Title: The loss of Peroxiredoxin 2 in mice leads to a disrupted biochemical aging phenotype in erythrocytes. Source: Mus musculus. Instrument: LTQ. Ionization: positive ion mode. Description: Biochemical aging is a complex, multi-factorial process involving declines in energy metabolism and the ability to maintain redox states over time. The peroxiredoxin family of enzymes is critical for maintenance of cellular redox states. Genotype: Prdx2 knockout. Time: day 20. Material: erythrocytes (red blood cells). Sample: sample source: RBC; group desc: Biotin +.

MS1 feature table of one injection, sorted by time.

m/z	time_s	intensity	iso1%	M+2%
382.2	265	4.4e4	-	-
387.2	265	2.6e4	-	-
581.8	265	1.9e4	-	-
381.5	265	1.5e4	-	-
582.4	265	9.0e3	-	-
338.1	265	3.8e4	30	-
410.3	265	2.1e4	-	-
408.3	265	9.8e3	-	-
668.2	265	7.5e3	-	-
174.2	266	4.5e4	-	-
281.1	266	3.0e4	-	-
596.3	266	1.2e4	-	-
348.1	266	1.1e4	-	-
598.2	266	9.2e3	-	-
535.6	266	1.0e4	45	-
328.1	267	1.6e4	-	-
465.2	267	1.4e4	49	-
611.1	267	1.3e4	60	-
412.6	267	1.2e4	-	-
360.2	267	1.0e4	-	-
357.5	267	7.9e3	-	-
610.2	267	6.9e3	-	-
426.2	267	5.9e4	-	-
431.2	267	2.6e4	32	-
370.2	267	9.2e3	-	-
504.0	268	2.9e4	-	-
625.8	268	1.4e4	-	-
534.4	268	7.2e3	-	-
640.4	269	1.6e4	-	-
468.3	269	7.2e3	-	-
220.1	269	4.9e4	-	-
192.1	269	3.1e4	-	-
539.2	269	1.2e4	52	-
366.1	269	8.5e3	-	-
522.9	270	9.0e3	-	-
613.8	270	8.6e3	-	-
596.0	270	7.6e3	49	-
230.1	270	4.6e4	-	-
252.1	270	1.6e4	-	-
405.0	270	1.4e4	-	-
403.3	270	1.2e4	-	-
810.3	270	1.2e4	-	-
350.2	270	9.6e3	-	-
378.2	270	8.3e3	-	-
495.7	270	7.4e3	-	-
175.0	270	5.0e4	-	-
420.2	270	4.9e4	27	-
425.3	270	4.0e4	-	-
115.2	270	1.9e4	-	-
404.2	270	1.5e4	-	-
406.2	270	1.2e4	-	-
333.4	270	9.8e3	-	-
352.2	270	7.9e3	-	-
612.1	270	7.2e3	-	-
664.0	270	7.0e3	-	-
410.7	271	3.2e4	-	-
484.1	271	1.5e4	52	-
669.8	271	1.1e4	-	-
369.3	271	1.0e4	-	-
505.1	271	9.1e3	-	-
444.1	271	8.2e3	-	-
507.1	271	7.3e3	-	-
320.2	271	9.7e3	-	-
357.1	271	8.9e3	-	-
505.9	271	7.7e3	-	-
537.1	272	1.4e4	-	-
377.2	272	9.9e3	-	-
498.3	272	8.1e3	-	-
519.3	272	7.0e3	-	-
270.1	272	2.9e4	-	-
214.2	272	4.3e4	-	-
236.0	272	2.9e4	-	-
309.3	272	9.1e3	-	-
700.8	272	8.1e3	-	-
343.2	273	2.4e4	-	-
365.2	273	9.4e3	-	-
520.3	273	7.8e3	-	-
384.3	273	2.0e4	-	-
342.1	273	1.4e4	-	-
713.8	273	1.2e4	32	-
437.2	273	8.1e3	-	-
336.4	274	1.3e4	-	-
552.1	274	9.2e3	-	-
385.3	274	1.8e4	-	-
295.9	274	1.5e4	-	-
619.6	274	1.1e4	-	-
728.8	274	8.7e3	-	-
525.3	274	7.8e3	-	-
435.1	274	7.1e3	-	-
210.1	275	6.0e4	-	-
433.2	275	1.7e4	-	-
412.3	275	1.6e4	-	-
363.4	275	9.7e3	-	-
563.4	275	8.5e3	-	-
428.2	275	7.7e3	-	-
233.2	275	4.2e4	-	-
208.2	275	4.2e4	-	-
452.2	275	1.1e4	-	-
434.2	275	8.4e3	-	-
562.9	275	8.3e3	-	-
625.0	275	7.1e3	-	-
316.2	275	4.7e4	-	-
473.2	275	3.8e4	-	-
216.1	275	3.3e4	-	-
387.4	275	3.0e4	-	-
317.2	275	2.4e4	-	-
474.2	275	2.2e4	-	-
573.2	275	1.7e4	-	-
327.2	275	1.7e4	-	-
375.1	275	1.6e4	-	-
532.0	275	1.5e4	32	-
494.3	275	9.2e3	-	-
561.8	275	8.3e3	-	-
468.9	275	8.3e3	-	-
458.3	275	8.2e3	-	-
443.3	275	7.1e3	-	-
373.2	276	3.3e4	-	-
374.1	276	1.8e4	-	-
372.2	276	1.8e4	-	-
466.2	276	1.5e4	-	-
371.2	276	1.4e4	-	-
326.4	276	1.2e4	-	-
464.3	276	1.2e4	-	-
467.2	276	8.7e3	-	-
574.8	276	8.1e3	-	-
483.8	276	8.0e3	-	-
572.5	276	7.8e3	-	-
760.0	276	7.7e3	-	-
631.9	276	7.3e3	-	-
524.2	276	7.0e3	-	-
580.1	276	7.0e3	-	-
463.5	276	6.8e3	-	-
284.2	276	4.7e4	-	-
285.2	276	2.6e4	-	-
286.1	276	2.2e4	-	-
584.1	276	1.5e4	-	-
306.1	276	1.4e4	-	-
376.1	276	1.2e4	-	-
340.3	276	1.2e4	-	-
575.8	276	1.1e4	-	-
582.0	276	1.1e4	-	-
585.1	276	9.9e3	31	-
536.3	276	9.4e3	-	-
437.1	276	7.2e3	-	-
312.2	277	1.8e4	-	-
590.1	277	7.3e3	-	-
567.2	277	7.2e3	-	-
411.3	277	4.9e4	-	-
296.4	277	1.2e4	-	-
422.1	277	1.1e4	-	-
597.7	277	9.5e3	-	-
429.3	277	7.7e3	-	-
601.4	277	7.7e3	-	-
366.3	277	7.1e3	-	-
537.2	277	7.0e3	-	-
648.9	277	6.9e3	-	-
426.1	277	6.3e4	43	-
337.2	277	5.1e4	-	-
313.2	277	4.6e4	-	-
270.2	277	3.1e4	-	-
338.2	277	3.1e4	-	-
431.2	277	2.5e4	-	-
607.3	277	2.5e4	50	-
322.3	277	1.9e4	-	-
606.0	277	1.8e4	-	-
345.2	277	1.6e4	-	-
425.3	277	1.6e4	-	-
643.9	277	1.5e4	-	-
547.3	277	7.7e3	-	-
513.2	277	7.0e3	-	-
672.0	277	6.8e3	-	-
267.2	278	2.8e4	-	-
261.1	278	2.5e4	-	-
348.1	278	1.2e4	-	-
612.9	278	1.2e4	-	-
589.4	278	9.8e3	-	-
370.3	278	9.0e3	-	-
414.2	278	9.0e3	-	-
207.0	278	3.9e4	-	-
454.1	278	1.8e4	-	-
784.4	278	7.5e3	71	-
352.2	279	1.3e4	-	-
629.1	279	8.6e3	-	-
292.1	279	1.5e4	-	-
404.2	279	1.4e4	-	-
636.2	279	7.0e3	-	-
650.2	279	2.5e4	38	-
635.1	279	1.0e4	-	-
653.8	279	7.9e3	-	-
406.6	280	1.3e4	-	-
652.3	280	1.2e4	-	-
379.2	280	1.1e4	-	-
641.7	280	7.4e3	-	-
805.1	280	7.2e3	-	-
457.2	280	7.1e3	-	-
649.9	280	1.9e4	50	-
648.4	280	1.3e4	-	-
656.8	280	1.2e4	66	-
245.1	281	6.1e4	-	-
281.9	281	4.0e4	-	-
242.2	281	3.6e4	-	-
661.1	281	3.4e4	28	-
240.0	281	3.3e4	-	-
663.3	281	1.5e4	-	-
129.1	281	5.2e4	-	-
673.3	281	1.5e4	-	-
534.3	281	1.4e4	54	-
667.9	281	1.1e4	-	-
538.3	281	1.1e4	-	-
665.8	281	9.4e3	-	-
684.0	281	8.8e3	-	-
679.0	282	1.4e4	-	-
339.2	282	1.3e4	-	-
685.7	282	1.1e4	27	-
684.5	282	8.2e3	-	-
474.2	282	7.6e3	-	-
694.2	282	4.1e4	52	-
560.1	282	2.0e4	-	-
810.8	282	1.9e4	-	-
550.3	282	1.8e4	57	-
558.0	282	1.1e4	-	-
435.6	282	1.1e4	-	-
541.4	282	8.0e3	-	-
574.2	282	7.3e3	-	-
561.8	282	6.8e3	-	-
315.1	283	5.0e4	-	-
567.8	283	3.8e4	-	-
705.1	283	2.8e4	-	-
706.3	283	2.6e4	-	-
410.3	283	2.6e4	-	-
690.1	283	2.1e4	46	-
696.5	283	1.7e4	-	-
700.7	283	1.7e4	-	-
810.1	283	1.2e4	-	-
692.3	283	1.1e4	37	-
565.2	283	8.8e3	-	-
461.3	283	8.2e3	-	-
365.2	283	7.4e3	-	-
716.1	283	5.0e4	35	-
577.4	283	4.3e4	40	-
717.5	283	2.0e4	-	-
578.2	283	1.8e4	-	-
569.8	283	1.8e4	-	-
559.6	283	1.7e4	-	-
344.2	283	1.4e4	-	-
565.7	283	1.0e4	-	-
563.0	283	9.4e3	-	-
453.2	283	9.3e3	-	-
566.4	283	9.0e3	-	-
666.1	283	7.8e3	-	-
445.3	283	4.4e4	33	-
723.0	283	2.1e4	-	-
413.3	283	2.0e4	-	-
573.1	283	1.1e4	-	-
439.4	283	1.1e4	-	-
575.1	283	8.9e3	-	-
405.9	283	8.5e3	-	-
428.1	283	6.9e3	-	-
430.3	283	6.9e3	-	-
727.1	284	4.8e4	32	24
548.2	284	4.1e4	-	-
584.0	284	1.8e4	-	-
733.6	284	1.7e4	69	-
579.8	284	1.7e4	-	-
422.2	284	9.9e3	-	-
714.6	284	8.2e3	-	-
599.5	284	3.6e4	-	-
590.7	284	2.9e4	-	-
390.3	284	2.3e4	-	-
580.5	284	1.6e4	-	-
725.0	284	9.7e3	-	-
597.5	284	9.3e3	-	-
489.3	285	5.7e4	30	-
749.1	285	5.6e4	-	-
755.8	285	2.3e4	-	-
756.6	285	2.3e4	46	-
467.0	285	1.8e4	-	-
589.2	285	1.7e4	-	-
592.6	285	1.5e4	-	-
744.8	285	1.5e4	-	-
745.8	285	1.1e4	-	-
468.0	285	1.1e4	-	-
513.6	285	8.8e3	-	-
760.1	285	6.2e4	52	-
608.4	285	4.1e4	-	-
456.1	285	1.1e4	-	-
351.3	285	1.1e4	-	-
320.1	285	8.2e3	-	-
588.9	285	7.7e3	-	-
466.4	285	6.9e3	-	-
625.7	285	4.7e4	-	-
616.8	285	3.4e4	-	-
618.6	285	2.7e4	-	-
610.2	285	2.1e4	-	-
773.5	285	1.2e4	66	-
511.0	285	1.0e4	-	-
753.8	285	8.3e3	-	-
435.2	285	8.3e3	-	-
783.7	286	3.2e4	66	-
627.0	286	2.2e4	-	-
766.7	286	1.8e4	-	-
769.2	286	1.3e4	-	-
532.0	286	1.2e4	-	-
538.2	286	1.2e4	-	-
520.3	286	9.9e3	-	-
634.8	286	5.6e4	-	-
533.3	286	4.3e4	-	-
535.8	286	3.3e4	-	-
805.9	286	2.8e4	-	-
526.3	286	9.8e3	-	-
375.3	286	9.2e3	-	-
520.9	286	8.0e3	-	-
776.0	286	7.6e3	-	-
543.1	287	5.1e4	-	-
307.1	287	4.6e4	-	-
633.2	287	3.4e4	55	-
636.6	287	3.4e4	-	-
795.3	287	2.6e4	-	-
398.2	287	1.6e4	-	-
540.1	287	1.1e4	-	-
826.1	287	5.3e4	-	-
810.8	287	5.2e4	-	-
660.9	287	4.4e4	-	-
816.2	287	4.0e4	54	-
654.2	287	3.3e4	-	-
642.1	287	3.0e4	-	-
806.6	287	3.0e4	50	-
670.7	287	2.8e4	-	-
658.7	287	2.7e4	-	-
159.1	287	2.7e4	-	-
260.1	287	2.6e4	-	-
546.8	287	2.2e4	-	-
263.1	287	1.3e4	-	-
358.3	287	1.1e4	-	-
565.7	287	6.3e4	23	-
833.0	287	3.9e4	45	-
838.5	287	3.2e4	-	-
412.9	287	1.7e4	-	-
555.1	287	1.4e4	-	-
321.2	287	1.3e4	-	-
453.0	287	9.6e3	-	-
406.5	287	8.0e3	-	-
849.8	288	4.5e4	44	-
671.8	288	4.4e4	-	-
659.8	288	4.2e4	-	-
668.5	288	3.9e4	-	-
663.3	288	3.7e4	-	-
266.3	288	3.7e4	-	-
835.2	288	2.4e4	65	-
854.7	288	2.0e4	-	-
381.3	288	1.0e4	-	-
272.1	288	6.1e4	-	-
680.7	288	6.0e4	-	-
677.6	288	3.7e4	-	-
839.4	288	2.8e4	-	-
370.7	288	1.9e4	-	-
393.7	288	1.6e4	-	-
689.6	289	3.8e4	-	-
686.6	289	3.4e4	-	-
866.0	289	3.1e4	-	-
876.7	289	3.0e4	-	-
523.0	289	1.0e4	-	-
694.9	289	4.0e4	-	-
644.0	289	3.9e4	-	-
888.1	289	3.0e4	-	-
868.5	289	1.8e4	-	-
353.1	289	1.6e4	-	-
712.2	289	6.0e4	-	-
612.4	289	5.9e4	-	-
716.1	289	4.6e4	-	-
729.4	289	3.6e4	73	-
519.9	289	1.7e4	-	-
452.2	289	9.3e3	-	-
915.4	290	5.0e4	55	-
742.3	290	4.3e4	-	-
528.2	290	2.9e4	-	-
741.5	290	1.6e4	-	-
519.2	290	9.6e3	-	-
749.4	290	5.9e4	-	-
627.4	290	5.6e4	-	-
629.1	290	4.7e4	-	-
547.1	290	3.9e4	-	-
760.0	290	3.2e4	-	-
542.6	290	2.8e4	-	-
739.0	290	2.7e4	-	-
534.3	290	2.5e4	-	-
412.3	290	2.1e4	-	-
741.2	290	1.6e4	-	-
921.5	290	1.5e4	-	-
511.1	290	8.5e3	-	-
555.3	291	5.6e4	-	-
775.8	291	5.3e4	-	-
549.1	291	4.6e4	-	-
563.2	291	4.0e4	-	-
447.4	291	2.4e4	-	-
768.7	291	2.3e4	-	-
785.3	291	2.0e4	-	-
567.7	291	1.5e4	-	-
569.7	291	6.1e4	-	-
664.3	291	5.9e4	-	-
